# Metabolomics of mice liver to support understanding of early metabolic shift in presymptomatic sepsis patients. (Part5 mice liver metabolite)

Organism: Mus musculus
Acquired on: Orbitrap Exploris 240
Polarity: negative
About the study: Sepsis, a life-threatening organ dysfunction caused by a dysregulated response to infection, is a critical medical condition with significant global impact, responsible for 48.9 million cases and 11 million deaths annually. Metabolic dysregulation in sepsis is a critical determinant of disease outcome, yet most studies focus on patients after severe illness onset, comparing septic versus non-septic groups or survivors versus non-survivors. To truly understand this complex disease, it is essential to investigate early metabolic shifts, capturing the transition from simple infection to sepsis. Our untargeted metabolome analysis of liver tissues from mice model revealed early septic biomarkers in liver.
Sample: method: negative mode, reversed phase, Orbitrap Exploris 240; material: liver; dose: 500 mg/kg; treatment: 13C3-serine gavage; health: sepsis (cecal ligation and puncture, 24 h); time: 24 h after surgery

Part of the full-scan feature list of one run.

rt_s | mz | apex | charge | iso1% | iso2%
396 | 932.041 | 5.9e4 | - | - | -
396 | 390.224 | 5.4e4 | - | - | -
397 | 378.203 | 2.8e5 | - | - | -
397 | 333.113 | 2.2e5 | - | - | -
397 | 407.193 | 2.1e5 | - | - | -
397 | 387.225 | 1.2e5 | - | - | -
397 | 719.410 | 1.2e5 | - | - | -
397 | 380.230 | 1.1e5 | - | - | -
397 | 824.489 | 9.3e4 | 1 | 47 | -
397 | 348.193 | 8.9e4 | - | - | -
397 | 725.316 | 8.0e4 | 2 | 116 | -
397 | 501.219 | 6.2e4 | - | - | -
397 | 620.251 | 6.1e4 | - | - | -
397 | 520.245 | 6.0e4 | - | - | -
398 | 102.949 | 3.4e5 | - | - | -
398 | 601.321 | 1.7e5 | - | - | -
398 | 607.308 | 1.0e5 | 1 | 37 | -
398 | 582.326 | 9.2e4 | - | - | -
398 | 391.198 | 8.8e4 | - | - | -
398 | 545.245 | 8.8e4 | - | - | -
398 | 467.228 | 5.8e4 | - | - | -
398 | 259.130 | 3.1e5 | 1 | 16 | -
398 | 489.124 | 3.1e5 | - | - | -
398 | 357.214 | 3.0e5 | - | - | -
398 | 375.131 | 3.0e5 | - | - | -
398 | 411.108 | 2.8e5 | - | - | -
398 | 421.137 | 2.6e5 | - | - | -
398 | 865.019 | 2.1e5 | 2 | 108 | -
398 | 438.127 | 1.8e5 | - | - | -
398 | 605.832 | 1.4e5 | - | - | -
398 | 255.089 | 1.1e5 | - | - | -
398 | 471.208 | 7.8e4 | - | - | -
398 | 687.388 | 7.2e4 | - | - | -
398 | 229.119 | 5.8e4 | - | - | -
398 | 857.957 | 5.3e4 | 2 | 96 | -
398 | 461.244 | 5.2e4 | - | - | -
398 | 454.267 | 5.2e4 | - | - | -
399 | 279.084 | 3.4e5 | - | - | -
399 | 371.230 | 3.3e5 | - | - | -
399 | 514.325 | 3.0e5 | - | - | -
399 | 430.181 | 2.1e5 | - | - | -
399 | 415.220 | 1.7e5 | - | - | -
399 | 159.066 | 1.4e5 | - | - | -
399 | 888.022 | 1.3e5 | 2 | 100 | -
399 | 897.453 | 1.3e5 | 2 | 115 | -
399 | 492.246 | 1.3e5 | - | - | -
399 | 440.202 | 1.3e5 | - | - | -
399 | 485.223 | 1.2e5 | 1 | 27 | -
399 | 443.252 | 1.2e5 | - | - | -
399 | 545.276 | 8.9e4 | - | - | -
399 | 488.273 | 8.1e4 | - | - | -
399 | 352.165 | 5.5e4 | - | - | -
399 | 396.155 | 5.3e4 | - | - | -
400 | 360.214 | 3.8e5 | 1 | 14 | -
400 | 328.225 | 2.2e5 | - | - | -
400 | 350.185 | 2.0e5 | - | - | -
400 | 241.119 | 2.0e5 | - | - | -
400 | 390.204 | 1.9e5 | - | - | -
400 | 428.202 | 1.6e5 | - | - | -
400 | 429.236 | 1.4e5 | - | - | -
400 | 493.268 | 1.3e5 | - | - | -
400 | 592.274 | 1.3e5 | - | - | -
400 | 442.268 | 1.2e5 | - | - | -
400 | 895.467 | 7.4e4 | - | - | -
400 | 352.182 | 6.4e4 | - | - | -
400 | 407.207 | 5.2e4 | - | - | -
400 | 544.372 | 2.3e5 | - | - | -
400 | 445.231 | 2.0e5 | - | - | -
400 | 572.403 | 1.1e5 | - | - | -
400 | 403.199 | 1.1e5 | - | - | -
400 | 570.388 | 1.1e5 | - | - | -
400 | 459.246 | 9.2e4 | - | - | -
400 | 945.468 | 8.2e4 | - | - | -
400 | 615.409 | 6.9e4 | - | - | -
400 | 576.344 | 6.9e4 | - | - | -
400 | 393.188 | 5.4e4 | - | - | -
401 | 378.065 | 3.9e5 | - | - | -
401 | 343.096 | 3.6e5 | 1 | 15 | 31
401 | 505.304 | 3.1e5 | - | - | -
401 | 311.159 | 3.0e5 | - | - | -
401 | 394.199 | 2.8e5 | - | - | -
401 | 784.441 | 2.0e5 | - | - | -
401 | 293.114 | 1.7e5 | - | - | -
401 | 670.312 | 1.7e5 | 2 | 78 | -
401 | 384.100 | 1.6e5 | - | - | -
401 | 244.169 | 1.5e5 | - | - | -
401 | 641.314 | 1.5e5 | 1 | 45 | -
401 | 333.068 | 1.5e5 | - | - | -
401 | 529.300 | 1.5e5 | - | - | -
401 | 279.148 | 1.4e5 | - | - | -
401 | 379.146 | 1.3e5 | - | - | -
401 | 343.198 | 1.1e5 | - | - | -
401 | 342.088 | 1.1e5 | - | - | -
401 | 414.167 | 9.7e4 | - | - | -
401 | 411.086 | 9.3e4 | - | - | -
401 | 386.099 | 8.4e4 | - | - | -
401 | 372.099 | 7.9e4 | - | - | -
401 | 369.044 | 7.0e4 | - | - | -
401 | 769.890 | 7.0e4 | - | - | -
401 | 489.027 | 6.0e4 | - | - | -
402 | 364.188 | 3.7e5 | 1 | 22 | -
402 | 701.893 | 2.5e5 | 2 | 71 | -
402 | 759.405 | 2.4e5 | - | - | -
402 | 592.336 | 2.4e5 | - | - | -
402 | 373.115 | 1.5e5 | - | - | -
402 | 487.109 | 1.5e5 | - | - | -
402 | 619.308 | 1.3e5 | - | - | -
402 | 409.092 | 1.2e5 | - | - | -
402 | 440.035 | 1.1e5 | - | - | -
402 | 419.121 | 1.0e5 | - | - | -
402 | 436.111 | 9.5e4 | - | - | -
402 | 641.344 | 9.5e4 | 2 | 86 | -
402 | 421.176 | 9.3e4 | - | - | -
402 | 743.388 | 9.0e4 | - | - | -
402 | 699.863 | 8.2e4 | 2 | 106 | -
402 | 283.084 | 7.0e4 | - | - | -
402 | 626.324 | 3.8e5 | - | - | -
402 | 549.269 | 3.6e5 | 1 | 19 | -
402 | 657.846 | 3.5e5 | 2 | 67 | -
402 | 472.174 | 2.9e5 | - | - | -
402 | 517.325 | 1.7e5 | 1 | 43 | -
402 | 503.180 | 1.6e5 | - | - | -
402 | 389.187 | 1.6e5 | - | - | -
402 | 394.158 | 1.2e5 | - | - | -
402 | 435.192 | 1.1e5 | - | - | -
402 | 425.163 | 1.1e5 | - | - | -
402 | 429.121 | 1.0e5 | - | - | -
402 | 577.300 | 9.8e4 | 1 | 42 | -
402 | 840.949 | 9.1e4 | - | - | -
402 | 648.337 | 8.6e4 | - | - | -
402 | 398.191 | 8.3e4 | - | - | -
402 | 478.181 | 6.0e4 | - | - | -
403 | 608.367 | 2.2e5 | 1 | 43 | -
403 | 373.209 | 1.8e5 | - | - | -
403 | 431.194 | 1.0e5 | - | - | -
403 | 427.256 | 9.6e4 | - | - | -
404 | 573.326 | 3.2e5 | 1 | 25 | -
404 | 392.183 | 3.0e5 | - | - | -
404 | 479.299 | 2.7e5 | - | - | -
404 | 415.220 | 2.2e5 | - | - | -
404 | 405.251 | 2.1e5 | 1 | 26 | -
404 | 532.242 | 1.7e5 | - | - | -
404 | 406.235 | 1.7e5 | - | - | -
404 | 377.183 | 1.5e5 | - | - | -
404 | 332.165 | 1.4e5 | - | - | -
404 | 387.225 | 1.3e5 | - | - | -
404 | 685.390 | 1.2e5 | - | - | -
404 | 423.169 | 9.3e4 | - | - | -
404 | 597.325 | 7.9e4 | - | - | -
404 | 451.219 | 7.3e4 | - | - | -
404 | 582.274 | 6.6e4 | - | - | -
404 | 318.148 | 6.6e4 | - | - | -
404 | 397.246 | 6.4e4 | - | - | -
404 | 753.882 | 2.7e5 | 2 | 77 | -
404 | 426.167 | 1.8e5 | - | - | -
404 | 121.029 | 1.8e5 | - | - | -
404 | 225.008 | 1.7e5 | - | - | -
404 | 487.161 | 1.5e5 | - | - | -
404 | 899.430 | 1.4e5 | 1 | 55 | -
404 | 401.241 | 1.4e5 | - | - | -
404 | 352.133 | 1.0e5 | - | - | -
404 | 485.223 | 9.6e4 | - | - | -
404 | 969.814 | 7.5e4 | - | - | -
404 | 660.359 | 6.3e4 | 1 | 51 | -
404 | 502.289 | 5.6e4 | - | - | -
404 | 382.144 | 5.5e4 | - | - | -
405 | 320.162 | 2.6e5 | - | - | -
405 | 357.128 | 2.2e5 | - | - | -
405 | 413.241 | 1.9e5 | - | - | -
405 | 435.172 | 1.2e5 | - | - | -
405 | 451.183 | 1.1e5 | - | - | -
405 | 207.012 | 1.1e5 | - | - | -
405 | 743.837 | 9.7e4 | 2 | 65 | -
405 | 537.294 | 9.5e4 | - | - | -
405 | 424.209 | 8.6e4 | - | - | -
405 | 384.251 | 8.2e4 | - | - | -
405 | 592.372 | 7.8e4 | - | - | -
405 | 158.082 | 7.6e4 | - | - | -
405 | 300.136 | 6.3e4 | - | - | -
406 | 391.149 | 3.0e5 | - | - | -
406 | 377.081 | 2.4e5 | - | - | -
406 | 345.143 | 2.2e5 | - | - | -
406 | 412.050 | 2.1e5 | - | - | -
406 | 413.131 | 1.2e5 | - | - | -
406 | 638.357 | 1.1e5 | - | - | -
406 | 367.052 | 1.0e5 | - | - | -
406 | 612.339 | 1.0e5 | - | - | -
406 | 656.367 | 8.9e4 | - | - | -
406 | 478.211 | 8.5e4 | - | - | -
406 | 348.160 | 7.0e4 | - | - | -
406 | 598.327 | 6.9e4 | - | - | -
406 | 362.133 | 6.5e4 | - | - | -
406 | 504.320 | 5.8e4 | - | - | -
406 | 403.028 | 5.2e4 | - | - | -
406 | 472.242 | 3.3e5 | 1 | 20 | -
406 | 822.484 | 2.7e5 | 2 | 85 | -
406 | 372.214 | 2.6e5 | - | - | -
406 | 307.130 | 2.5e5 | - | - | -
406 | 372.178 | 1.3e5 | - | - | -
406 | 344.183 | 1.2e5 | - | - | -
